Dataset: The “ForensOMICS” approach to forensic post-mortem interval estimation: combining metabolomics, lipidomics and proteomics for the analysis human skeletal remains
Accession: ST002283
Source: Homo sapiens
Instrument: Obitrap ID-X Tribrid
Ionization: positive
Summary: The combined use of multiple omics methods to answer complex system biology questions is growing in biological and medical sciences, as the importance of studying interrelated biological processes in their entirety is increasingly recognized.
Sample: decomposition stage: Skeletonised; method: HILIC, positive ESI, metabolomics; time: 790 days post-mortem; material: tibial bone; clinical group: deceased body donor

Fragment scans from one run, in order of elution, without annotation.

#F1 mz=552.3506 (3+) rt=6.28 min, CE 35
173.4623	100%
177.1112	43%
194.0089	7%
221.1378	26%
243.1505	9%
265.1639	9%
283.1734	10%
289.9261	7%
337.0515	7%
353.2164	12%
361.8048	9%
535.4557	29%
755.0727	8%
1017.8483	8%
1096.6616	9%
1117.3616	9%
1249.1582	8%
1456.0601	8%

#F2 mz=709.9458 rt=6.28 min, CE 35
87.0443	24%
89.0598	100%
119.1616	5%
133.0862	63%
177.1126	35%
199.1262	7%
221.1382	15%
239.8240	5%
242.0869	6%
265.1665	8%
277.0545	6%
423.3518	6%
495.2728	7%
664.4598	13%

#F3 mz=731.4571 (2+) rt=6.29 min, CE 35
133.0852	100%
147.3488	14%
147.3578	25%
147.3666	18%
147.3761	13%
173.4587	15%
177.1114	38%
199.1242	16%
221.1373	40%
276.7341	11%
351.9303	10%
473.8467	11%
488.0185	11%
554.1279	10%
700.1109	11%
731.4594	13%
1158.1455	12%
1268.7740	12%

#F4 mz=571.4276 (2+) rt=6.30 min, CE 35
117.0902	22%
133.0852	100%
147.3499	25%
147.3603	30%
147.3692	21%
147.5271	14%
173.4628	25%
177.1111	44%
177.9022	15%
199.6260	22%
202.7973	16%
221.6385	19%
264.4690	16%
273.4102	14%
275.1482	14%
298.5126	15%
341.3385	17%
724.4344	19%

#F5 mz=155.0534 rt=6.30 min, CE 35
55.7793	86%
58.4603	72%
60.9768	78%
62.8099	94%
65.6530	71%
68.2807	78%
70.7009	83%
73.0757	100%

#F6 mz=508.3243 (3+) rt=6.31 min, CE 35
133.0852	96%
146.0930	13%
165.1037	9%
173.4626	100%
177.1112	49%
191.5372	11%
221.1373	36%
243.1499	33%
265.1632	18%
323.9449	13%
463.1972	13%
491.4288	46%

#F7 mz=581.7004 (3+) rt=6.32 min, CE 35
147.3453	32%
147.3538	50%
147.3630	29%
147.3713	35%
173.4614	50%
177.1114	100%
221.1379	49%
243.1513	38%
264.6746	24%
283.1749	24%
315.6382	25%
384.4934	24%
537.5334	30%
647.7098	27%
811.4703	30%
1077.9249	29%
1374.0878	25%
1613.1200	28%

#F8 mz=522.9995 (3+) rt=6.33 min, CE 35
133.0853	100%
173.4569	83%
173.4664	46%
177.1117	49%
184.7041	13%
199.1240	31%
221.1371	39%
238.9828	13%
243.1507	27%
257.3138	13%
283.3030	13%
295.1161	18%
327.1980	13%
551.6678	14%
560.6196	16%
639.0157	17%
711.8021	15%
784.4875	21%

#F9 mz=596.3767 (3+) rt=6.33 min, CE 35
173.4554	54%
173.4649	100%
177.1113	52%
199.1250	13%
210.1727	14%
221.1375	36%
224.0651	13%
243.1496	17%
248.6918	12%
265.1624	17%
353.2148	17%
579.4812	58%
585.3608	18%
637.8675	17%
954.4348	15%
966.1651	14%
1244.9247	17%
1245.0969	17%

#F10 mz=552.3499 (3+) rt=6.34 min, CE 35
170.0725	9%
173.4600	100%
177.1112	47%
199.1242	11%
220.8876	9%
221.1246	8%
221.1374	37%
230.0196	10%
243.1506	12%
280.0443	10%
323.5303	10%
369.3295	10%
442.2399	11%
474.8185	8%
535.4563	22%
587.3608	12%
906.6390	12%

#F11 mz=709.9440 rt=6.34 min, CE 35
87.0442	28%
89.0598	100%
102.0677	7%
127.0875	7%
133.0863	59%
155.0993	11%
161.0505	6%
177.1127	31%
180.8650	6%
221.1393	10%
236.1526	6%
304.1027	6%
446.4712	7%
464.1272	6%
496.2708	11%
520.8970	7%
608.3956	8%
664.4600	16%

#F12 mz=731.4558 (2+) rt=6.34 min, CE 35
133.0852	100%
142.5341	15%
147.3330	16%
147.3423	18%
147.3503	29%
147.3605	33%
147.3702	34%
147.3783	16%
173.4633	28%
177.1114	70%
182.9254	15%
189.0403	15%
206.1198	18%
221.1372	48%
271.0602	19%
287.9609	20%
307.6019	22%
1078.0095	20%

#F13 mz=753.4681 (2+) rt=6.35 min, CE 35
133.0852	72%
144.0102	8%
173.4576	100%
173.4668	35%
175.7550	9%
177.1117	18%
185.9725	10%
193.9232	9%
221.1377	19%
230.8471	9%
263.6909	11%
264.5028	10%
283.1732	10%
308.6518	10%
404.9947	9%
653.5392	11%
745.4623	25%
953.6464	13%

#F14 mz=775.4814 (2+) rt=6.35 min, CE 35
133.0851	100%
147.3436	21%
147.3536	19%
147.3616	23%
147.3705	11%
173.4604	24%
177.1113	53%
221.1372	32%
346.3478	15%
605.3263	18%
667.0334	15%
767.4669	20%

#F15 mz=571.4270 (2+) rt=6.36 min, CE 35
117.0902	12%
133.0851	100%
147.3378	15%
147.3461	20%
147.3562	24%
147.3661	23%
147.3749	17%
148.0056	11%
165.7126	11%
166.1830	12%
173.4626	24%
177.1113	47%
177.9647	12%
221.1375	33%
268.4376	12%
294.3940	15%
346.8951	14%
428.7617	19%

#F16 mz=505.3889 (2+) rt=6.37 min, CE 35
133.0854	80%
173.4537	23%
173.4627	100%
177.1113	26%
199.1241	19%
215.1361	13%
221.1371	14%
243.1494	15%
265.1641	14%
295.6619	12%
349.8767	13%
362.2227	23%
382.0837	12%
407.5579	12%
563.6418	13%
671.7220	14%
819.5506	12%
969.0563	15%

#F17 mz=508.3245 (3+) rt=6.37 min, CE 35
133.0852	100%
147.0954	8%
173.4556	49%
173.4650	74%
177.1113	40%
192.4390	10%
199.1243	30%
202.4789	10%
221.1373	30%
247.2084	11%
265.1645	14%
491.4303	33%
532.6539	11%
705.4207	12%
714.8596	11%
1146.7924	13%
1169.1133	11%
1233.8618	12%

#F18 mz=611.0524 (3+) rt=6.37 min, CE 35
147.3516	50%
147.3609	43%
147.3699	34%
147.3792	27%
173.4579	40%
173.4654	27%
175.0957	38%
177.1113	100%
188.0054	27%
199.1244	33%
221.1372	66%
304.0137	26%
465.6033	29%
645.0455	27%
994.2946	29%
1150.0756	29%
1285.2922	28%
1770.7264	30%

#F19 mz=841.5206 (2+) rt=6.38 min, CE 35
150.7557	6%
167.5829	6%
173.4587	100%
173.4679	19%
177.1115	8%
182.8520	6%
197.5557	9%
207.6380	9%
221.1375	13%
229.6363	7%
249.7558	7%
255.7370	7%
336.3022	7%
398.6897	8%
687.1890	8%
845.4146	8%

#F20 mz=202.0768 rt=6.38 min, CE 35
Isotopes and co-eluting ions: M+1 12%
59.0633	3%
71.9596	3%
122.9872	3%
202.0768	100%

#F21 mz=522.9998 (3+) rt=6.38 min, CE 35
133.0852	91%
173.4625	100%
177.1112	36%
196.4804	11%
199.1243	40%
221.1374	29%
260.1404	11%
300.5724	11%
320.5529	11%
330.8437	11%
406.1669	11%
424.4065	11%
452.7206	13%
513.8901	11%
694.7842	12%
1265.9932	12%
1378.0872	15%
1483.3048	13%

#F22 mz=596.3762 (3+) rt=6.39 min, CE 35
144.8661	14%
146.0088	12%
151.9001	11%
158.2190	13%
162.1998	12%
173.4625	100%
177.1110	44%
221.1373	50%
232.6220	14%
235.7986	15%
289.7884	16%
486.3718	15%
545.8069	15%
579.4813	46%
801.8551	19%
851.8480	17%
1643.4586	18%

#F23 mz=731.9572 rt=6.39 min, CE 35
87.0442	12%
89.0598	100%
117.1329	10%
133.0862	46%
177.1121	19%
177.8104	10%
208.7711	10%
221.1393	17%
264.2118	10%
284.9068	10%
372.2844	9%
430.8231	9%

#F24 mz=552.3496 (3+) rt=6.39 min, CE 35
153.8920	11%
171.5032	10%
173.4548	23%
173.4638	100%
177.1115	50%
193.7052	14%
195.1228	12%
199.1248	35%
200.5902	13%
221.1376	53%
221.5815	12%
249.4739	13%
283.1742	16%
288.4350	13%
339.6290	14%
535.4554	34%
780.4204	14%
783.5297	16%

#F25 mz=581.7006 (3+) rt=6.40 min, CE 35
173.4592	100%
177.1111	28%
199.1244	15%
201.3778	9%
221.1378	12%
243.1507	11%
282.2783	19%
309.1887	9%
329.6815	9%
354.1346	9%
426.8280	9%
489.8838	11%
498.8796	9%
537.5333	15%
838.1904	9%
1311.7947	10%
1564.7460	10%
1731.9747	11%

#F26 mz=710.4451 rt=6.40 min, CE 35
87.0441	37%
89.0598	100%
112.9236	10%
133.0862	77%
134.0683	11%
177.1126	35%
366.1122	12%
430.1753	12%

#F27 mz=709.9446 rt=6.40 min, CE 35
87.0441	15%
89.0598	100%
107.0373	10%
133.0862	67%
134.0894	13%
177.1117	17%
208.1674	14%
221.1387	26%
237.7554	13%
252.7514	11%
476.6686	11%
496.2679	13%
528.0128	11%
549.2720	14%
552.8055	15%
608.3943	11%
619.3183	12%
664.4588	15%

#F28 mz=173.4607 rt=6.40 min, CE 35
83.8662	80%
104.0921	80%
105.9140	100%
119.9616	91%
131.9699	97%

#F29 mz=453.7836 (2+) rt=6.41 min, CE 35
173.4599	100%
291.8036	12%
308.8068	16%
318.7903	25%
336.8015	31%
340.7982	16%
345.9912	12%
363.7883	42%
395.3618	19%
407.2240	11%
408.7878	11%
430.7918	13%
436.2654	20%
471.7927	19%
489.8042	11%
565.4242	12%
766.4515	12%
906.1007	11%

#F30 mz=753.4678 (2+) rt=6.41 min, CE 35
133.0853	100%
141.6560	7%
147.3337	9%
147.3519	13%
147.3609	18%
147.3696	8%
147.3796	8%
173.4600	19%
177.1111	48%
199.1249	9%
203.0693	9%
221.1370	26%
221.6393	9%
237.0099	8%
283.1736	14%
548.5126	11%
745.4617	12%
1347.1729	10%

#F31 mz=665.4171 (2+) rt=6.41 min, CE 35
117.0904	8%
131.0696	9%
133.0852	100%
173.4628	74%
177.1113	47%
196.7420	7%
199.1242	21%
207.6373	11%
221.1372	24%
229.6503	10%
251.6636	7%
306.4770	7%
446.5431	7%
534.0377	8%
656.9042	12%
854.3165	9%
1005.9843	9%
1049.6415	10%

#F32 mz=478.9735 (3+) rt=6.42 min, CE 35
133.0852	41%
133.0898	6%
138.2194	7%
144.6773	9%
152.8411	6%
153.9566	8%
156.5451	9%
166.2793	9%
173.4599	100%
177.1113	21%
185.8605	8%
221.1371	21%
225.1370	8%
281.4390	8%
533.7384	8%
547.3299	9%
1179.5533	10%
1318.0620	10%

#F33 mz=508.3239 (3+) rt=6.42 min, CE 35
133.0853	89%
146.0933	11%
154.7197	9%
173.4553	48%
173.4648	100%
177.1114	41%
191.9608	10%
199.1236	21%
221.1376	15%
239.1478	12%
265.1632	17%
276.0438	11%
336.1763	12%
415.2444	11%
418.3687	12%
491.4294	37%
694.4694	12%
869.2465	11%

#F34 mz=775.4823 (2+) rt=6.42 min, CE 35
131.0695	7%
133.0852	72%
173.4610	100%
177.1113	43%
191.2236	7%
199.1251	10%
219.1214	9%
221.1374	20%
258.4991	8%
353.2161	13%
552.3307	10%
677.8271	9%
749.2491	10%
892.7588	9%
1132.5289	9%
1545.6505	9%

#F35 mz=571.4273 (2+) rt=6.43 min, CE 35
133.0852	86%
134.0888	13%
173.2648	12%
173.4579	100%
173.4671	29%
177.1113	41%
199.1243	13%
221.1380	18%
231.9127	11%
265.1636	14%
285.2265	12%
314.4449	12%
325.7503	13%
326.0729	11%
356.8403	11%
563.4125	16%
741.4580	14%
949.7174	13%

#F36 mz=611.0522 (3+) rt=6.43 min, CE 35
155.0984	12%
173.4596	100%
177.1113	42%
199.1245	14%
221.1375	18%
226.1028	11%
242.0698	14%
243.1504	13%
359.1505	12%
375.0054	12%
887.2855	12%
1720.8438	15%

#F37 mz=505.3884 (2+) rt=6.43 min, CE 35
133.0852	100%
147.3476	26%
147.3581	31%
147.3664	18%
173.0934	18%
173.4607	33%
177.1111	62%
183.1511	17%
221.1373	34%
321.9280	16%
362.2214	46%
500.5769	21%
591.3589	20%
608.3869	18%
635.3843	19%
700.4894	19%
731.9365	20%
959.6812	18%

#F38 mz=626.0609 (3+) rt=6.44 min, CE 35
165.2273	23%
165.3228	23%
173.4585	55%
177.1114	100%
190.9246	26%
194.1875	22%
199.1249	28%
221.1373	35%
262.0133	23%
565.4740	31%
646.4464	25%
895.3857	28%

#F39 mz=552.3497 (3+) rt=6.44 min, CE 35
138.5016	10%
151.1573	10%
173.4549	21%
173.4638	100%
177.1112	79%
199.1242	32%
213.0203	12%
221.1373	40%
221.6388	17%
227.1605	11%
229.6511	15%
241.3388	12%
243.1507	19%
253.7552	10%
283.1739	12%
309.1895	24%
535.4548	48%
897.0812	15%

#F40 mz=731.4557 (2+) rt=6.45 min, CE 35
133.0852	100%
133.3639	9%
134.0887	14%
145.4229	10%
173.4551	31%
173.4648	63%
177.1110	48%
218.8294	9%
221.1373	31%
229.6513	12%
265.1634	11%
293.7632	11%
335.2287	12%
345.3410	10%
682.4337	12%
731.4607	13%
979.1401	10%
1180.7157	14%

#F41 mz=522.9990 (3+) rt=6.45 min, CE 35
133.0852	99%
172.1085	9%
173.4614	100%
177.1115	58%
195.9587	8%
206.8682	8%
208.6316	8%
221.1373	35%
242.7204	8%
265.1635	13%
277.9148	8%
300.1615	8%
317.0110	8%
498.9449	10%
635.9888	8%
743.8165	12%
932.5939	10%
1016.4191	10%

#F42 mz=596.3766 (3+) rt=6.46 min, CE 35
147.1462	7%
147.3718	8%
165.3126	9%
173.4609	100%
177.1114	45%
177.1398	9%
185.0910	9%
185.6885	9%
193.9624	8%
199.1243	12%
221.1377	31%
314.1584	9%
332.0722	10%
579.4788	39%
704.3979	12%
1016.6819	10%
1773.7645	11%

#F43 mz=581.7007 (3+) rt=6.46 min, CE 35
155.1974	7%
169.7572	7%
173.4603	100%
177.1112	39%
221.1371	23%
223.7779	7%
261.6996	8%
299.3051	10%
315.2852	9%
341.1252	7%
378.5881	9%
384.5644	8%
394.1565	7%
449.4808	8%
493.9945	9%
537.5337	24%
738.9700	8%
769.8323	8%

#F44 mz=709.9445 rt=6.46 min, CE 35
87.0442	27%
89.0598	100%
95.9207	6%
119.1016	6%
122.9988	6%
124.0807	9%
133.0862	79%
177.1125	31%
199.1251	7%
221.1390	10%
226.1355	7%
435.5017	8%
440.2051	10%
491.5370	6%
595.5868	7%
608.4000	8%
610.1825	8%
664.4588	18%

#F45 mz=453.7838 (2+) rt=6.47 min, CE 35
135.9956	6%
167.9410	7%
173.4623	100%
191.4063	6%
236.8952	8%
307.7998	8%
308.8069	15%
318.7910	47%
336.8022	31%
363.7891	35%
381.7994	17%
395.3631	15%
396.0085	9%
408.7865	24%
426.7978	26%
471.7939	20%
489.8047	10%
695.5915	9%

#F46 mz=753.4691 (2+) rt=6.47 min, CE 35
133.0851	100%
166.4497	8%
173.4643	21%
177.1113	30%
183.0045	8%
199.1246	13%
221.1370	22%
229.6506	9%
243.1497	8%
276.8936	9%
303.7079	8%
305.6751	8%
309.3154	8%
527.1469	9%
745.4535	11%
894.6660	10%
966.4507	10%
1391.5767	10%

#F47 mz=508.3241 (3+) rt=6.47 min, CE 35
133.0852	100%
173.4539	18%
173.4639	69%
177.1112	58%
199.1247	10%
221.1375	32%
239.1477	10%
243.1503	17%
265.1626	13%
308.8347	10%
309.1877	11%
412.5500	12%
491.4291	32%
534.5663	10%
560.1735	12%
683.8184	10%
826.4465	10%
1258.4539	11%

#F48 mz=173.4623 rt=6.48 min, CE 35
50.3213	7%
56.8033	7%
67.2732	7%
67.4821	6%
68.5222	7%
87.0457	7%
122.9521	6%
130.6567	6%
164.8967	6%
173.4619	100%

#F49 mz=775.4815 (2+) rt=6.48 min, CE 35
131.0695	11%
133.0852	78%
134.0885	13%
173.4627	100%
177.1112	30%
199.1241	10%
217.8221	10%
221.1372	16%
229.6501	11%
284.0622	11%
330.8362	10%
334.4707	12%
348.5524	10%
451.5084	10%
596.5190	10%
635.3270	11%
663.7999	11%
897.6734	13%

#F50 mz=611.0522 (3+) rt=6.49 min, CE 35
168.8142	11%
173.4613	100%
177.1115	44%
199.1238	17%
221.1377	29%
229.6507	16%
240.1586	12%
249.2719	11%
260.0164	12%
400.0092	12%
482.0090	11%
499.5715	13%
539.6760	12%
566.5698	19%
850.3970	12%
1022.8535	13%
1143.8146	14%
1370.9999	14%

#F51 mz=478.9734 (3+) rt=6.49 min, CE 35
124.0801	14%
133.0853	100%
133.3209	13%
135.0054	13%
158.1510	15%
163.5308	17%
173.4582	91%
173.4673	24%
177.1114	48%
195.8523	15%
198.6271	14%
209.6006	17%
221.1374	37%
227.3604	14%
390.1957	21%
415.5431	17%
635.3855	18%

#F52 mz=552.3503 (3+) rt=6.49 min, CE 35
152.3428	15%
157.9266	15%
173.4552	53%
173.4646	100%
177.1113	94%
190.7255	16%
199.1244	33%
221.1376	40%
229.6502	18%
243.1508	20%
283.1735	18%
325.3707	20%
428.4976	19%
447.3904	17%
506.5695	17%
535.4552	76%
697.5050	21%
960.5761	21%

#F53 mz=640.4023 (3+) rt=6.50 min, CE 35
157.1124	9%
165.3565	9%
173.4592	100%
177.1114	31%
198.4481	9%
200.5527	10%
221.1373	18%
255.7355	10%
285.5139	11%
298.6293	10%
410.5163	12%
423.6230	11%
510.1147	12%
582.4742	12%
611.0278	11%
623.5073	58%
972.8524	13%
1097.4905	12%

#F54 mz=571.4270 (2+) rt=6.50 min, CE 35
133.0853	100%
147.3371	23%
147.3483	25%
147.3570	39%
147.3666	32%
147.3759	28%
158.1532	17%
173.4627	34%
177.1110	45%
191.9380	18%
245.1964	19%
254.2186	20%
360.1245	19%
375.1141	20%
388.1961	22%
418.6407	20%
461.0853	20%
749.6005	28%

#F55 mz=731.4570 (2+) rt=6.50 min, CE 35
131.0695	12%
133.0852	100%
173.4625	93%
175.0951	11%
177.1113	40%
199.1245	10%
210.9666	8%
221.1376	24%
238.1333	8%
243.1507	16%
282.6787	8%
353.2150	12%
520.6666	8%
722.9387	12%
731.4537	9%
935.8382	9%
1181.7178	11%
1342.6808	10%

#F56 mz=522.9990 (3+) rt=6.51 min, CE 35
133.0851	100%
155.0983	16%
173.4567	30%
173.4658	18%
177.1114	60%
199.1236	12%
214.2874	13%
221.1376	30%
221.6394	13%
229.6510	16%
239.3875	11%
294.3909	11%
319.2621	10%
353.2169	12%
756.8463	11%
967.8558	10%
1197.1854	12%
1464.8496	11%

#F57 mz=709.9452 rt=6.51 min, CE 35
87.0442	23%
89.0598	100%
117.0909	6%
133.0863	70%
164.8374	5%
177.1125	32%
221.1387	11%
388.7365	5%
404.3951	6%
439.2060	5%
440.2075	6%
496.2701	8%
544.9731	5%
552.3298	5%
586.6348	5%
590.6755	5%
608.3956	6%
664.4586	12%

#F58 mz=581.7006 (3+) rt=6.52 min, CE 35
173.4589	100%
173.4681	22%
177.1112	50%
199.1246	23%
206.6557	11%
221.1371	20%
243.1493	11%
251.6640	14%
251.7149	12%
282.2782	22%
300.0841	11%
415.8480	12%
505.3242	12%
537.5320	38%
578.3367	14%
952.8964	11%
1401.4973	13%
1585.9351	13%

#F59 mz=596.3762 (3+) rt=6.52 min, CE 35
147.3463	29%
147.3541	59%
147.3629	52%
147.3716	32%
173.4581	44%
177.1111	96%
204.5674	29%
212.7836	26%
221.1371	100%
260.4691	27%
451.4608	29%
545.1031	29%
579.4787	77%
779.6447	28%
1028.2169	30%
1127.4498	30%
1201.0172	30%
1685.2607	33%

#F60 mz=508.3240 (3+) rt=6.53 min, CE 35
133.0852	100%
155.0983	15%
173.4627	53%
177.1112	61%
199.1245	22%
202.6677	11%
214.0891	10%
221.1373	23%
223.0394	10%
234.3710	12%
234.3954	10%
247.1761	10%
309.1901	11%
449.2924	11%
491.4304	31%
1126.3492	15%
1134.8108	13%
1249.3781	12%

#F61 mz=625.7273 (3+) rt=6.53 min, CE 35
162.5422	11%
168.2301	10%
173.4590	100%
177.1113	25%
183.0978	9%
185.7415	9%
199.1238	12%
221.1376	12%
281.9320	11%
292.8194	11%
296.2743	9%
304.3354	11%
433.4225	12%
648.3125	10%
1334.9423	12%
1542.8945	12%
1684.8645	12%
1707.1616	13%

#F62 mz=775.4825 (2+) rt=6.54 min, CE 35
133.0852	84%
135.0331	7%
160.0881	8%
163.0188	8%
173.4598	100%
177.1115	32%
189.1534	9%
199.1245	23%
221.1373	26%
240.9484	8%
287.5442	11%
356.5908	9%
680.2969	10%
801.0517	10%
972.6407	10%
1037.3162	11%
1137.7010	11%

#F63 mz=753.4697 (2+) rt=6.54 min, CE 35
133.0852	100%
147.3344	14%
147.3421	14%
147.3515	22%
147.3609	16%
147.3700	18%
173.4624	24%
177.1114	58%
215.2392	12%
221.1374	31%
229.7651	12%
233.5042	11%
243.1492	12%
264.8970	12%
335.1901	13%
365.0380	10%
745.4573	20%
1092.6676	15%

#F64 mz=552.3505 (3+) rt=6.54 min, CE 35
146.2988	9%
154.6029	9%
173.4596	100%
175.0954	9%
177.1113	50%
199.1235	10%
221.1371	19%
236.3440	10%
243.1510	16%
253.3364	9%
265.1631	12%
309.1897	16%
373.1457	12%
375.4196	10%
535.4545	30%
637.8413	12%
843.7153	10%
870.1439	11%

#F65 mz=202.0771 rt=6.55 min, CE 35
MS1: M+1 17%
111.0338	3%
114.9640	3%
114.9684	3%
202.0769	100%

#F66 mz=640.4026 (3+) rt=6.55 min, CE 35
161.7164	8%
163.2656	8%
173.4593	100%
173.4683	17%
177.1113	17%
197.7018	8%
221.1373	21%
245.8218	9%
290.2338	9%
291.2414	11%
295.6504	11%
412.5923	10%
623.5061	36%
704.9594	9%
775.9812	10%
839.0604	9%
1509.6609	10%

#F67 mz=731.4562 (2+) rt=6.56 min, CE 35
126.0865	7%
129.9217	8%
133.0853	94%
173.4607	100%
177.1113	50%
199.1247	16%
221.1376	17%
229.2289	8%
229.8610	9%
283.1726	10%
353.2179	13%
407.6462	10%
441.4984	10%
482.6979	10%
731.4586	15%
821.8130	10%
977.5485	10%
1341.6760	11%

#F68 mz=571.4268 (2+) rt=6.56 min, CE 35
107.2075	10%
133.0852	100%
146.6922	12%
147.3377	11%
147.3472	24%
147.3575	37%
147.3664	18%
147.3747	19%
172.2664	13%
173.4637	26%
177.1114	46%
198.6934	13%
292.2319	15%
455.9781	18%
547.2353	16%
564.3541	19%
908.5613	15%
993.7411	16%

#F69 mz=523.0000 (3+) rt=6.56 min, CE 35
133.0852	100%
151.4210	10%
161.2277	9%
173.4560	75%
173.4657	77%
175.0954	11%
177.1114	60%
199.1244	27%
221.1375	28%
243.1490	18%
256.1660	10%
270.0556	11%
347.5811	10%
400.0483	10%
407.1531	12%
526.6151	11%
533.1085	14%
866.6120	12%

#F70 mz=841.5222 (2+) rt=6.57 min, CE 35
147.3287	48%
147.3357	42%
147.3452	76%
147.3533	80%
147.3627	100%
147.3709	40%
147.3799	43%
173.4598	90%
177.1115	96%
199.1239	42%
208.2968	41%
414.4798	45%
621.3170	43%
681.0564	48%
697.4933	45%
986.3144	45%
1249.5244	47%
1276.4312	43%

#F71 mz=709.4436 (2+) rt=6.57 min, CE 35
131.0700	14%
133.0852	99%
173.4581	100%
173.4673	17%
177.1115	50%
221.1376	18%
353.2145	14%
495.2642	19%
496.2703	17%
552.3312	13%
664.4548	39%
700.9292	20%
701.4339	17%
709.4448	20%
1048.6417	14%
1092.6707	14%
1137.6979	12%
1180.7307	13%

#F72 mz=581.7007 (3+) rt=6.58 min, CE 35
147.3438	20%
147.3522	25%
147.3609	21%
147.3701	20%
173.4592	31%
177.1113	100%
221.1376	50%
283.1736	17%
441.3558	17%
454.1906	17%
537.5332	51%
736.9244	17%
1230.8464	18%
1280.6189	17%
1311.5254	17%
1334.8635	17%
1563.1929	21%
1650.8193	23%

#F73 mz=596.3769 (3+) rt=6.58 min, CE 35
155.0980	17%
156.5539	13%
173.4570	100%
173.4664	54%
177.1114	88%
199.1249	20%
221.1376	25%
269.6574	14%
309.1901	19%
382.5442	18%
532.3624	17%
563.8339	16%
579.4812	38%
676.9454	16%
682.2148	15%
740.0192	17%
1346.0657	17%
1742.1875	17%

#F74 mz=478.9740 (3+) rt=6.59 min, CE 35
124.0801	20%
133.0852	100%
147.3389	22%
147.3488	25%
147.3577	39%
147.3678	24%
147.3773	26%
173.4627	29%
177.1112	64%
220.8423	17%
221.1370	21%
241.5986	18%
256.5885	18%
259.7458	20%
335.0251	19%
339.1332	21%
371.2409	18%
499.3476	21%
